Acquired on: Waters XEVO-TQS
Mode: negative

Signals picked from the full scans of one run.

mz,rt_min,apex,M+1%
301.787,4.22,4.1e6,-
301.275,4.22,3.3e6,-
477.699,4.22,2.6e6,-
295.129,4.22,2.5e6,-
305.436,4.26,4.0e6,-
314.526,4.26,3.7e6,-
292.953,4.26,3.5e6,-
305.884,4.26,3.2e6,-
299.098,4.26,2.3e6,-
314.975,4.30,3.5e6,-
294.937,4.30,3.1e6,-
303.516,4.35,5.6e6,-
303.644,4.35,5.4e6,-
303.708,4.35,5.1e6,-
292.697,4.35,4.6e6,-
299.226,4.35,2.3e6,-
303.900,4.39,4.7e6,-
314.654,4.39,3.7e6,-
292.441,4.39,3.5e6,-
301.915,4.39,2.6e6,-
232.967,4.44,3.6e6,-
301.403,4.44,3.0e6,-
225.413,4.44,2.9e6,-
303.259,4.48,3.9e6,-
284.502,4.48,2.9e6,-
304.796,4.48,2.2e6,-
298.970,4.52,3.0e6,-
256.398,4.52,2.9e6,-
298.650,4.52,2.2e6,-
303.964,4.57,4.1e6,-
305.692,4.57,3.8e6,-
146.795,4.57,3.7e6,-
295.001,4.57,3.3e6,-
147.051,4.57,2.7e6,-
477.763,4.57,2.5e6,-
305.180,4.61,3.2e6,-
150.573,4.61,2.9e6,-
293.017,4.61,2.6e6,-
338.597,4.61,2.4e6,-
294.681,4.66,4.8e6,-
256.142,4.66,3.4e6,-
255.886,4.70,3.6e6,-
201.342,4.70,2.5e6,-
303.323,4.74,4.0e6,-
294.425,4.79,3.8e6,-
298.842,4.79,2.8e6,-
312.030,4.79,2.4e6,-
449.661,4.79,2.4e6,-
478.659,4.79,2.2e6,-
478.595,4.83,2.5e6,-
314.782,4.88,4.6e6,-
223.877,4.88,2.8e6,-
314.975,4.88,2.4e6,-
294.361,4.92,3.9e6,-
297.178,4.92,3.1e6,-
223.301,4.92,2.8e6,-
299.034,4.92,2.8e6,-
223.365,4.92,2.7e6,-
296.410,4.92,2.2e6,-
294.169,4.92,2.2e6,-
297.370,4.96,2.2e6,-
292.889,5.01,3.5e6,-
301.979,5.01,2.4e6,-
217.283,5.05,9.2e6,-
298.906,5.05,3.7e6,-
292.312,5.05,2.6e6,-
221.508,5.09,3.0e6,-
305.756,5.18,3.7e6,-
255.950,5.18,3.4e6,-
294.233,5.18,2.8e6,-
200.573,5.18,2.4e6,-
165.234,5.18,2.4e6,-
305.884,5.18,2.4e6,-
295.129,5.18,2.3e6,-
128.037,5.18,2.3e6,-
294.617,5.23,3.8e6,-
303.195,5.23,3.1e6,-
58.442,5.23,3.1e6,-
477.891,5.23,2.3e6,-
451.326,5.23,2.3e6,-
305.948,5.31,3.1e6,-
298.778,5.31,2.8e6,-
255.694,5.36,2.7e6,-
217.347,5.40,6.8e6,-
292.312,5.40,2.2e6,-
165.170,5.45,3.6e6,-
165.298,5.45,3.3e6,-
207.360,5.45,3.1e6,-
164.593,5.45,2.8e6,-
314.847,5.45,2.6e6,-
224.005,5.45,2.5e6,-
211.137,5.49,7.4e6,-
164.978,5.49,4.4e6,-
211.713,5.49,3.6e6,-
232.903,5.49,2.8e6,-
120.866,5.49,2.4e6,-
255.822,5.49,2.4e6,-
151.277,5.49,2.2e6,-
210.881,5.53,1.0e7,-
210.945,5.53,1.0e7,-
